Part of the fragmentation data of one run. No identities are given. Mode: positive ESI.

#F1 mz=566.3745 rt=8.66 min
87.0432: 4%; 99.0769: 3%; 104.0568: 3%; 118.0932: 4%; 157.1220: 4%; 167.0715: 4%; 199.1729: 3%; 227.1970: 20%; 281.2946: 5%; 282.2788: 13%; 283.2760: 10%; 284.2878: 7%; 290.1768: 5%; 299.3054: 9%; 301.1923: 4%; 309.3154: 5%; 310.3074: 19%; 312.3266: 4%; 327.3390: 10%; 345.2372: 3%; 398.6990: 4%; 409.3347: 3%; 412.3700: 3%; 444.2841: 4%; 457.2827: 4%; 464.3151: 4%; 505.3565: 6%; 505.5534: 5%; 540.3567: 4%; 547.3647: 3%; 563.3394: 3%; 563.4986: 4%; 563.9220: 5%; 564.3989: 11%; 564.5356: 4%; 566.3702: 100%

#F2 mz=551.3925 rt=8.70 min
99.0830: 10%; 118.0894: 10%; 124.0790: 9%; 133.0876: 11%; 135.1226: 9%; 144.1036: 7%; 157.1221: 11%; 161.1153: 11%; 181.1178: 10%; 183.2131: 7%; 184.1680: 7%; 191.8988: 12%; 209.0632: 7%; 228.2010: 9%; 231.0480: 10%; 283.2735: 11%; 296.2612: 18%; 311.2896: 8%; 313.2993: 7%; 339.3261: 26%; 341.3293: 9%; 347.8091: 18%; 355.2026: 11%; 383.2910: 9%; 437.3142: 12%; 448.4142: 12%; 455.3620: 9%; 464.1669: 7%; 475.3103: 16%; 486.2581: 9%; 493.9697: 7%; 518.4877: 10%; 533.4167: 7%; 549.1285: 10%; 549.3247: 10%; 551.3934: 100%

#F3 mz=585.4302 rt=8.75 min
87.0440: 18%; 101.0981: 14%; 117.0557: 11%; 117.0883: 13%; 126.0935: 11%; 130.9796: 11%; 146.9130: 9%; 204.1429: 9%; 213.9765: 10%; 218.1371: 9%; 229.1545: 8%; 233.1706: 14%; 251.1639: 10%; 269.1714: 12%; 286.6975: 8%; 347.3389: 9%; 355.0845: 8%; 373.2492: 12%; 407.2902: 9%; 429.2787: 9%; 455.9881: 13%; 456.2131: 14%; 476.0018: 11%; 525.3033: 14%; 526.4431: 11%; 553.4146: 8%; 557.9971: 15%; 581.4310: 9%; 582.2637: 9%; 582.3691: 9%; 582.5336: 12%; 582.8710: 15%; 583.0843: 9%; 583.3702: 10%; 583.4464: 34%; 585.4303: 100%

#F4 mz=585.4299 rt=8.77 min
77.0609: 7%; 84.0455: 12%; 87.0453: 11%; 116.0711: 10%; 117.0900: 21%; 118.0941: 10%; 121.0708: 8%; 131.0966: 10%; 165.0931: 9%; 173.1546: 8%; 206.9098: 8%; 209.1015: 10%; 217.1794: 8%; 233.1338: 8%; 233.1791: 8%; 255.2962: 11%; 267.9398: 8%; 276.6953: 12%; 290.9323: 8%; 311.3127: 8%; 351.9868: 8%; 352.2272: 11%; 353.1227: 9%; 393.9581: 13%; 399.2441: 9%; 421.3336: 8%; 459.8464: 11%; 539.3280: 9%; 558.0090: 49%; 559.0192: 13%; 563.3597: 8%; 582.3537: 10%; 582.4377: 15%; 583.4601: 17%; 583.8843: 8%; 585.4258: 100%

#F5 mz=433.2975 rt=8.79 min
90.0506: 2%; 98.9835: 100%; 99.1153: 3%; 115.0745: 2%; 116.9966: 8%; 119.0740: 4%; 139.0733: 2%; 155.0703: 2%; 157.1231: 2%; 167.0680: 10%; 168.0688: 2%; 176.9862: 2%; 179.0029: 8%; 180.0011: 4%; 180.0819: 3%; 180.9839: 2%; 182.9936: 2%; 195.9955: 4%; 197.0130: 14%; 197.9777: 3%; 198.9992: 3%; 213.0057: 4%; 214.0050: 2%; 221.1333: 2%; 229.0012: 7%; 231.0113: 2%; 235.1365: 3%; 267.0833: 2%; 267.1717: 6%; 269.0868: 3%; 283.2618: 2%; 297.1017: 3%; 349.2682: 3%; 413.3315: 2%; 431.3329: 5%; 433.3015: 22%

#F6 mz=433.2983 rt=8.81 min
98.9840: 100%; 113.1325: 2%; 116.9947: 6%; 151.0172: 1%; 166.9883: 2%; 179.0011: 3%; 194.9941: 3%; 197.0111: 6%; 197.9732: 3%; 198.9932: 6%; 210.9887: 6%; 213.0099: 9%; 214.9863: 6%; 229.0083: 4%; 230.0132: 2%; 233.0006: 5%; 247.0082: 4%; 247.9931: 2%; 248.0186: 2%; 267.0924: 3%; 267.1716: 2%; 281.1050: 4%; 282.1079: 1%; 283.1031: 3%; 284.0850: 2%; 294.7940: 1%; 297.1003: 2%; 301.0983: 2%; 312.1853: 2%; 331.2935: 1%; 358.2661: 2%; 387.2388: 1%; 404.7082: 1%; 431.3246: 4%; 431.3529: 4%; 433.2993: 35%

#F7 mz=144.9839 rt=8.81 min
121.9433: 2%; 121.9651: 100%; 131.8934: 2%; 131.9613: 11%; 144.9825: 22%

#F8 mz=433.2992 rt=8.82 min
85.1000: 7%; 98.9838: 100%; 113.1354: 1%; 116.9955: 8%; 127.1488: 2%; 153.1620: 1%; 164.9853: 3%; 167.0736: 2%; 169.2038: 1%; 179.0012: 8%; 180.9778: 3%; 181.9787: 2%; 194.9977: 4%; 197.0122: 9%; 198.0123: 4%; 198.9917: 10%; 210.9916: 2%; 213.0096: 7%; 214.0073: 2%; 214.9990: 3%; 215.0362: 1%; 229.0004: 14%; 233.0053: 2%; 241.0374: 2%; 247.0091: 4%; 248.0112: 3%; 249.0780: 1%; 267.0965: 3%; 267.1712: 2%; 268.1518: 2%; 281.1068: 4%; 284.0045: 2%; 286.1822: 2%; 431.2888: 4%; 431.3550: 2%; 433.2988: 45%

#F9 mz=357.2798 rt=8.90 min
117.0699: 35%; 119.0842: 45%; 121.0798: 47%; 127.0753: 47%; 133.1018: 53%; 135.1190: 40%; 147.1165: 82%; 150.1343: 31%; 158.1091: 42%; 161.1318: 73%; 163.1458: 51%; 167.1020: 36%; 178.1318: 45%; 181.1595: 49%; 190.8993: 36%; 194.8182: 45%; 201.1584: 100%; 203.1842: 64%; 207.1278: 35%; 213.1593: 38%; 216.1696: 49%; 217.1992: 45%; 221.1556: 47%; 227.1787: 44%; 248.1727: 44%; 257.2260: 60%; 261.1862: 73%; 263.1955: 42%; 267.2690: 33%; 275.1958: 67%; 310.3167: 73%; 313.1400: 55%; 333.3110: 40%; 338.3351: 42%; 339.2267: 44%; 339.2821: 47%

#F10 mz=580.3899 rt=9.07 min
95.0874: 8%; 117.0918: 16%; 118.0924: 14%; 168.0790: 10%; 175.1288: 23%; 186.1252: 17%; 226.1660: 8%; 227.1989: 22%; 244.1661: 8%; 247.8278: 7%; 255.2341: 22%; 280.2583: 9%; 281.2912: 11%; 282.2766: 13%; 302.2154: 8%; 339.2267: 8%; 360.2593: 15%; 409.1726: 8%; 496.3221: 8%; 545.3638: 11%; 561.5310: 7%; 564.5283: 8%; 577.2531: 8%; 577.3834: 9%; 577.4055: 10%; 577.4470: 8%; 577.8964: 14%; 578.4099: 16%; 580.3922: 100%

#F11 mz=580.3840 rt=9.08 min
81.0293: 10%; 87.0434: 15%; 99.0799: 6%; 116.0802: 7%; 117.0890: 8%; 137.1314: 6%; 157.1010: 6%; 186.1238: 13%; 195.1303: 9%; 203.1353: 7%; 227.2017: 21%; 233.1726: 10%; 245.7795: 7%; 247.8285: 7%; 255.1550: 7%; 255.2301: 21%; 274.1931: 7%; 282.2899: 9%; 283.2837: 9%; 288.9339: 7%; 296.2673: 7%; 299.3045: 6%; 310.3136: 6%; 311.2908: 9%; 327.3399: 7%; 360.7487: 7%; 395.0904: 6%; 505.2899: 7%; 514.1796: 8%; 565.5457: 8%; 576.8685: 6%; 577.3980: 8%; 577.4681: 14%; 580.3915: 100%

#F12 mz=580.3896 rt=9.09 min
117.0897: 23%; 215.1402: 19%; 227.2005: 19%; 255.2251: 7%; 281.2977: 8%; 299.3032: 7%; 311.3084: 6%; 316.8001: 7%; 324.2974: 8%; 331.2202: 11%; 351.2346: 7%; 353.1173: 9%; 359.2431: 6%; 411.2749: 7%; 487.3424: 9%; 553.3541: 8%; 563.5459: 9%; 577.4215: 11%; 577.4711: 8%; 577.5026: 12%; 577.9108: 7%; 578.3954: 9%; 578.4840: 21%; 578.8063: 7%; 580.3881: 100%

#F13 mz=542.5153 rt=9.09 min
88.0427: 9%; 107.0872: 8%; 129.0532: 11%; 149.1107: 8%; 173.0948: 8%; 207.1712: 11%; 225.0795: 11%; 226.2629: 11%; 227.1999: 12%; 238.2565: 11%; 252.2719: 34%; 255.2295: 11%; 256.2635: 15%; 270.2775: 70%; 271.2847: 18%; 280.2646: 11%; 288.2896: 25%; 300.3010: 9%; 311.2982: 14%; 339.3186: 11%; 358.0694: 9%; 415.2979: 9%; 455.2748: 8%; 477.8225: 11%; 500.2563: 8%; 506.4815: 19%; 507.4957: 16%; 520.5502: 12%; 523.4728: 9%; 523.9888: 11%; 524.5055: 43%; 525.5062: 44%; 539.2707: 15%; 540.4448: 15%; 540.5365: 38%; 542.5185: 100%

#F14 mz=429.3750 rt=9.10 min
81.0694: 5%; 82.0723: 6%; 121.0277: 5%; 135.1038: 5%; 139.0732: 4%; 149.0954: 5%; 149.1307: 5%; 151.0745: 5%; 153.0798: 7%; 161.1350: 6%; 163.8190: 5%; 165.0898: 65%; 167.0686: 5%; 173.1100: 7%; 175.1561: 6%; 177.0859: 7%; 177.1662: 5%; 179.1064: 11%; 180.0944: 5%; 187.1088: 11%; 191.1068: 12%; 203.1082: 6%; 203.1422: 5%; 205.1286: 12%; 207.1008: 5%; 234.1623: 6%; 247.1329: 13%; 275.2040: 10%; 291.9591: 8%; 311.3000: 7%; 317.2501: 5%; 402.3191: 5%; 410.2768: 5%; 427.2107: 6%; 427.3022: 30%; 429.3753: 100%

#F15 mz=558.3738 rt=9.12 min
98.9872: 18%; 111.0823: 20%; 117.0863: 17%; 124.0929: 29%; 125.0696: 19%; 138.0388: 14%; 157.1173: 17%; 159.0779: 24%; 191.0888: 15%; 219.0955: 27%; 227.2067: 16%; 254.2681: 17%; 255.2320: 29%; 265.2637: 17%; 279.1952: 21%; 311.1499: 15%; 314.1973: 22%; 335.2707: 23%; 342.3955: 13%; 353.8302: 18%; 356.0740: 20%; 358.2497: 14%; 381.3817: 18%; 443.3344: 22%; 456.1074: 17%; 467.1838: 20%; 501.3895: 15%; 504.3324: 26%; 509.3962: 15%; 540.4098: 13%; 555.2946: 15%; 555.4097: 38%; 555.5617: 21%; 556.4249: 38%; 556.5300: 16%; 558.3688: 100%

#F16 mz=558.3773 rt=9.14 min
87.0419: 12%; 108.0879: 11%; 115.0758: 10%; 122.0727: 9%; 123.0992: 11%; 137.1071: 10%; 175.1322: 15%; 204.0206: 7%; 207.1035: 9%; 212.0619: 11%; 221.0838: 11%; 227.1991: 15%; 229.1389: 9%; 229.1698: 7%; 235.8713: 7%; 237.2262: 12%; 243.1211: 7%; 291.0605: 9%; 295.2800: 8%; 301.1577: 8%; 309.1278: 11%; 315.1372: 11%; 379.8104: 12%; 381.2540: 11%; 390.2794: 9%; 394.3469: 11%; 420.3262: 7%; 541.3876: 8%; 549.8209: 11%; 553.8253: 9%; 554.9363: 10%; 555.2753: 10%; 555.3940: 7%; 555.4504: 13%; 556.3940: 9%; 558.3760: 100%

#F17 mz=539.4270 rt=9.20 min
81.0303: 4%; 81.0709: 5%; 85.1044: 4%; 123.1176: 4%; 135.1135: 4%; 219.2087: 4%; 245.2362: 3%; 256.2563: 6%; 272.2566: 3%; 281.2915: 6%; 282.2782: 38%; 283.2552: 4%; 283.2874: 13%; 284.2948: 4%; 295.3064: 4%; 299.2750: 4%; 299.3082: 12%; 301.9919: 4%; 327.1978: 4%; 331.9547: 4%; 355.0626: 5%; 356.4023: 5%; 371.1812: 8%; 377.9483: 4%; 389.1706: 4%; 393.2123: 4%; 412.1887: 3%; 457.3437: 4%; 497.2738: 4%; 523.3801: 4%; 523.4880: 3%; 524.5009: 5%; 537.2620: 10%; 537.3173: 5%; 537.5351: 28%; 539.4271: 100%

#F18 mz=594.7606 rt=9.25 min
87.0431: 35%; 99.0803: 22%; 117.0908: 100%; 137.1090: 14%; 166.1304: 10%; 175.1320: 50%; 184.0725: 8%; 186.1266: 16%; 215.1470: 33%; 233.1308: 11%; 233.1729: 66%; 244.1645: 17%; 269.2888: 12%; 273.1896: 15%; 274.1819: 8%; 291.2087: 8%; 310.3110: 57%; 311.3148: 15%; 317.8891: 10%; 320.2238: 9%; 327.3275: 12%; 349.7615: 9%; 353.2493: 14%; 354.2563: 10%; 366.2645: 13%; 407.3028: 18%; 421.2539: 9%; 434.3048: 9%; 447.3116: 13%; 448.3186: 11%; 521.3214: 12%; 591.3813: 12%; 591.4343: 14%; 591.5849: 13%; 592.3728: 11%; 592.5075: 12%

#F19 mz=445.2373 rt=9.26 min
111.0781: 9%; 117.0908: 6%; 125.0938: 5%; 137.0592: 9%; 139.0748: 7%; 144.0575: 7%; 149.0240: 5%; 152.0804: 10%; 164.0780: 11%; 175.1307: 5%; 213.1272: 7%; 289.2936: 5%; 290.0286: 6%; 299.0607: 6%; 341.1852: 6%; 343.1382: 8%; 359.0341: 5%; 387.3458: 8%; 389.3176: 7%; 399.2410: 11%; 399.3624: 13%; 443.2093: 7%; 443.2958: 18%; 443.3354: 57%; 445.2360: 100%

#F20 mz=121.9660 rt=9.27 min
103.9553: 8%; 121.9655: 100%

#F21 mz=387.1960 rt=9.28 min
176.0514: 12%; 177.1036: 16%; 199.1325: 16%; 217.0830: 11%; 246.0362: 17%; 339.3470: 10%; 340.3567: 14%; 341.2018: 28%; 367.1465: 10%; 367.3388: 15%; 371.2255: 14%; 384.9843: 12%; 385.2657: 100%; 385.3594: 58%

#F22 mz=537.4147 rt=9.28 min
86.1057: 1%; 87.0459: 2%; 98.9837: 1%; 100.0750: 1%; 101.0651: 1%; 135.1139: 1%; 167.1818: 1%; 203.1303: 1%; 203.1762: 1%; 214.1842: 1%; 225.0288: 1%; 228.2031: 1%; 237.1520: 1%; 247.9269: 1%; 255.2298: 1%; 256.2596: 1%; 274.7976: 1%; 276.1542: 1%; 282.2792: 12%; 283.2730: 2%; 284.2266: 1%; 286.0082: 1%; 299.3088: 4%; 311.2948: 1%; 367.3460: 1%; 396.3633: 1%; 433.7572: 1%; 435.2357: 1%; 467.3623: 1%; 479.3073: 1%; 497.2707: 1%; 508.8755: 2%; 534.3350: 1%; 535.3087: 1%; 535.4748: 1%; 537.4155: 100%

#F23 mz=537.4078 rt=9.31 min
123.1144: 3%; 164.1695: 4%; 183.2043: 2%; 189.0080: 3%; 198.9147: 6%; 203.1238: 2%; 223.0674: 4%; 228.1939: 4%; 264.2665: 4%; 273.1705: 2%; 281.2960: 8%; 282.2777: 41%; 283.2806: 6%; 284.8091: 2%; 298.2366: 4%; 299.3133: 5%; 313.1867: 3%; 356.0840: 3%; 368.9594: 3%; 372.1039: 3%; 373.0668: 3%; 390.3202: 3%; 397.2936: 3%; 431.4171: 3%; 479.3377: 2%; 493.3856: 3%; 511.8336: 2%; 516.3563: 3%; 519.4207: 3%; 520.5544: 2%; 523.4048: 2%; 526.3254: 4%; 534.3322: 2%; 534.3726: 4%; 534.4492: 2%; 537.4100: 100%

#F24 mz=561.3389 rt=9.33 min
115.0702: 3%; 117.0899: 10%; 165.1608: 3%; 176.1006: 7%; 208.1348: 7%; 219.1723: 4%; 221.1977: 3%; 266.1497: 3%; 281.2989: 11%; 282.2757: 29%; 283.2890: 13%; 293.2093: 5%; 299.2981: 4%; 303.2450: 4%; 310.3049: 43%; 311.3177: 6%; 327.3370: 14%; 400.2325: 5%; 417.1591: 4%; 427.2862: 6%; 431.1113: 5%; 473.4246: 4%; 505.2862: 5%; 515.3199: 13%; 520.2532: 3%; 520.8856: 5%; 531.3475: 4%; 537.8869: 4%; 539.5258: 4%; 540.4822: 4%; 540.5269: 4%; 558.5609: 4%; 559.2441: 5%; 559.3126: 5%; 559.3798: 100%; 559.5243: 6%

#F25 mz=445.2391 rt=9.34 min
84.0442: 6%; 137.1297: 6%; 139.0763: 6%; 159.0788: 5%; 163.1160: 7%; 185.1292: 4%; 217.1241: 6%; 221.1384: 6%; 227.0460: 6%; 231.1752: 9%; 249.1332: 6%; 328.7253: 5%; 341.2045: 5%; 361.0321: 5%; 374.3441: 5%; 398.3569: 7%; 399.2389: 9%; 429.3912: 7%; 442.4200: 6%; 443.3335: 26%; 445.2419: 100%

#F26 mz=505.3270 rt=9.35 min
133.0814: 5%; 138.0596: 9%; 172.9438: 8%; 185.1305: 7%; 254.2430: 5%; 267.2096: 6%; 276.2681: 9%; 372.3250: 6%; 392.1889: 6%; 398.3582: 5%; 400.2409: 5%; 407.9943: 6%; 435.2309: 4%; 449.2075: 7%; 457.2826: 15%; 501.3141: 6%; 502.2037: 7%; 502.3644: 22%; 503.2813: 100%; 503.3670: 5%; 503.4301: 7%

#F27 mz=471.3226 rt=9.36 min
184.1320: 100%; 189.0958: 92%; 195.0869: 100%; 286.1657: 96%; 340.0139: 88%; 341.2163: 96%; 357.1846: 77%; 361.2360: 69%; 379.3267: 69%; 468.3569: 88%; 468.4211: 100%; 469.1851: 62%; 469.2935: 81%; 469.3555: 100%

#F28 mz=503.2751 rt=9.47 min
146.1047: 34%; 184.8897: 19%; 234.1819: 22%; 312.2897: 22%; 320.3424: 18%; 324.3361: 24%; 341.2169: 23%; 355.2870: 19%; 357.3065: 35%; 370.3409: 15%; 400.2501: 25%; 418.9878: 24%; 431.3826: 15%; 437.1733: 18%; 457.3116: 15%; 458.2928: 21%; 462.1077: 30%; 484.3643: 20%; 500.3896: 21%; 500.4344: 15%; 501.3418: 100%

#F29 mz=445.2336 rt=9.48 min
93.0691: 2%; 128.1087: 2%; 151.0735: 3%; 164.1509: 3%; 166.0897: 4%; 205.1182: 2%; 225.0759: 2%; 256.2107: 3%; 312.2961: 2%; 354.2294: 2%; 371.2353: 4%; 374.0811: 3%; 386.3541: 2%; 399.2347: 2%; 402.0506: 2%; 430.4538: 2%; 443.3094: 19%; 443.7086: 2%; 445.2400: 100%

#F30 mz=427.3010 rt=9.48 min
113.1310: 45%; 121.1000: 100%; 125.0561: 58%; 133.1039: 53%; 135.0781: 36%; 139.0745: 40%; 154.0599: 51%; 163.1177: 47%; 165.0855: 57%; 173.0909: 40%; 177.0894: 81%; 177.1615: 47%; 183.1176: 34%; 190.0968: 66%; 190.1307: 40%; 191.1043: 43%; 205.1272: 45%; 218.1562: 57%; 219.1355: 42%; 233.1557: 43%; 257.2304: 40%; 303.2540: 60%; 312.2321: 40%; 366.2217: 32%; 368.1681: 58%; 371.3441: 36%; 380.3537: 42%; 383.0121: 51%; 425.2856: 43%

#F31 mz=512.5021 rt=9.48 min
87.0344: 22%; 117.0470: 17%; 133.0639: 13%; 142.0208: 17%; 157.1142: 16%; 166.0875: 16%; 173.0038: 14%; 176.9646: 16%; 177.1090: 25%; 177.1595: 15%; 227.2035: 19%; 233.1836: 12%; 253.2684: 15%; 255.2449: 18%; 284.2987: 16%; 288.2577: 13%; 288.2870: 19%; 360.0934: 14%; 377.0090: 18%; 400.3955: 12%; 435.3662: 14%; 455.8268: 12%; 492.7422: 14%; 494.4896: 82%; 495.4948: 21%; 495.6602: 17%; 496.3670: 14%; 509.3454: 14%; 509.3876: 23%; 509.4835: 19%; 509.5879: 34%; 510.2701: 16%; 510.3485: 13%; 510.4072: 42%; 510.5011: 28%; 512.4969: 100%

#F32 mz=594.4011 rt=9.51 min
89.0593: 10%; 101.0970: 13%; 109.0972: 13%; 134.0899: 8%; 140.0652: 11%; 166.0789: 9%; 178.1052: 20%; 186.1249: 11%; 267.0188: 11%; 272.2423: 8%; 283.2614: 14%; 286.1542: 8%; 309.3201: 8%; 310.3148: 50%; 312.3198: 10%; 327.3325: 31%; 378.2165: 10%; 409.9851: 9%; 431.2365: 11%; 557.1371: 11%; 577.5750: 12%; 588.1216: 11%; 591.3598: 21%; 591.4111: 12%; 591.4886: 23%; 592.3738: 12%; 592.4210: 81%; 592.5876: 14%; 594.4090: 100%

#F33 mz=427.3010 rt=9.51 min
85.0998: 5%; 90.9768: 5%; 135.1177: 6%; 149.0757: 6%; 163.1132: 6%; 165.0896: 13%; 190.9710: 6%; 191.1035: 7%; 191.1410: 5%; 192.1141: 11%; 203.1810: 8%; 205.1231: 8%; 205.1558: 8%; 253.0648: 4%; 303.2277: 5%; 311.2767: 6%; 341.3134: 4%; 361.0125: 9%; 384.3423: 6%; 398.9702: 4%; 411.3131: 6%; 414.3475: 6%; 425.2806: 9%; 425.3391: 5%; 425.3967: 4%; 427.3014: 100%

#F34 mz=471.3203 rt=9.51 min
167.1785: 65%; 216.9218: 50%; 273.1813: 44%; 295.2088: 67%; 299.2548: 41%; 307.0042: 50%; 328.3089: 52%; 373.2316: 57%; 401.2217: 37%; 423.3423: 44%; 443.3206: 57%; 468.2205: 33%; 468.2530: 31%; 468.3491: 52%; 469.1706: 31%; 469.2161: 52%; 469.3839: 100%

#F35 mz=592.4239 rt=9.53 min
80.9466: 20%; 87.0447: 26%; 118.0848: 15%; 133.0932: 23%; 159.1405: 26%; 203.0816: 21%; 227.2002: 16%; 273.2188: 29%; 279.0719: 15%; 283.2721: 15%; 309.3289: 38%; 310.3074: 48%; 336.9846: 16%; 416.4385: 25%; 423.1687: 21%; 425.1141: 19%; 529.4433: 20%; 544.4147: 17%; 569.9602: 16%; 582.7283: 35%; 583.4047: 17%; 588.8791: 17%; 589.1450: 19%; 589.3485: 29%; 589.4175: 41%; 589.5343: 17%; 589.8771: 18%; 590.0594: 23%; 590.3610: 25%; 590.4240: 38%; 590.4692: 30%; 590.8577: 17%; 592.4209: 100%

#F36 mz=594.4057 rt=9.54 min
80.9465: 8%; 87.0439: 8%; 89.0574: 5%; 95.0833: 4%; 133.0835: 6%; 145.0761: 5%; 149.0423: 7%; 157.0856: 4%; 164.0838: 5%; 179.1073: 6%; 229.0024: 6%; 235.2427: 7%; 283.2650: 6%; 299.0584: 5%; 307.3039: 6%; 309.2980: 4%; 310.1843: 8%; 310.3127: 25%; 311.3238: 7%; 375.2001: 5%; 431.2462: 7%; 477.2557: 7%; 523.3601: 4%; 555.4281: 6%; 569.0916: 4%; 591.4505: 4%; 591.9107: 8%; 592.0361: 5%; 592.4233: 81%; 592.4855: 5%; 592.7946: 5%; 594.4042: 100%

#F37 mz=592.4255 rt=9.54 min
87.0367: 9%; 90.9775: 13%; 111.1169: 10%; 113.1312: 10%; 158.1244: 15%; 166.1278: 10%; 200.1190: 13%; 210.1928: 11%; 227.2042: 9%; 254.9800: 10%; 283.2715: 10%; 292.2556: 12%; 309.3274: 13%; 310.3123: 57%; 311.2935: 20%; 371.2390: 11%; 415.3270: 13%; 423.1224: 12%; 429.2702: 11%; 479.3073: 10%; 492.8380: 15%; 525.2912: 14%; 531.1210: 11%; 531.3671: 10%; 546.3704: 10%; 556.4370: 9%; 561.9529: 9%; 589.3551: 43%; 589.4233: 30%; 589.5726: 11%; 589.9388: 11%; 590.0344: 10%; 590.4065: 20%; 590.7285: 14%; 590.8930: 16%; 592.4178: 100%

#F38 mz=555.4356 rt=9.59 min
81.0335: 5%; 85.1006: 8%; 87.0442: 16%; 89.0577: 6%; 115.0723: 6%; 133.0846: 6%; 161.0564: 5%; 203.1049: 8%; 206.1329: 7%; 251.2415: 6%; 255.2988: 6%; 282.2733: 12%; 284.2241: 5%; 284.2959: 5%; 300.2898: 8%; 311.2885: 6%; 318.2882: 6%; 371.2342: 5%; 395.7211: 6%; 427.2393: 5%; 427.2637: 5%; 429.2387: 6%; 519.0850: 5%; 520.3340: 5%; 530.3588: 6%; 538.4050: 5%; 539.3652: 5%; 543.8618: 7%; 547.7678: 8%; 552.3693: 8%; 552.4818: 7%; 553.2529: 8%; 553.3369: 9%; 553.4282: 7%; 553.8344: 11%; 555.4376: 100%

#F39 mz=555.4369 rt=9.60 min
85.0985: 4%; 88.0453: 6%; 147.0087: 4%; 149.1332: 4%; 221.1365: 5%; 243.0499: 6%; 251.0477: 4%; 256.2619: 6%; 264.2671: 5%; 265.1956: 5%; 282.2796: 9%; 285.0027: 6%; 313.2725: 6%; 319.1985: 5%; 335.2552: 6%; 343.2194: 6%; 355.2017: 8%; 368.3456: 4%; 390.2274: 4%; 472.3819: 5%; 479.2421: 5%; 482.4452: 4%; 511.3358: 4%; 514.6994: 5%; 530.3490: 5%; 535.3798: 4%; 539.3519: 6%; 541.4014: 5%; 552.3610: 4%; 552.4772: 5%; 552.6349: 5%; 553.2759: 6%; 553.3281: 5%; 553.3734: 4%; 553.8695: 7%; 555.4339: 100%

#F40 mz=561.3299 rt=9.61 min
124.0880: 5%; 157.1213: 6%; 239.1439: 4%; 249.1201: 4%; 279.0359: 4%; 281.2966: 3%; 282.2794: 12%; 283.2630: 4%; 306.2121: 4%; 309.3255: 3%; 310.3027: 8%; 321.3108: 4%; 334.9806: 6%; 413.3104: 6%; 457.2588: 5%; 469.3181: 3%; 513.3928: 3%; 515.3267: 7%; 525.2247: 3%; 541.3883: 4%; 558.4210: 4%; 559.1926: 4%; 559.2719: 3%; 559.3858: 49%; 559.5177: 19%; 561.3305: 100%

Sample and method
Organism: Homo sapiens
MS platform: maXis impact HD
Study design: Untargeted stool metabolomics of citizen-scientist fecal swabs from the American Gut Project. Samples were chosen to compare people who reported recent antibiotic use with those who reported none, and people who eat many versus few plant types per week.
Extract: 90% ethanol-water
Method: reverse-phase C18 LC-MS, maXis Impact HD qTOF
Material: stool (fecal swab)
Title: American Gut Phase 1 - Metabolomics
Keywords: human, stool, fecal, metabolome
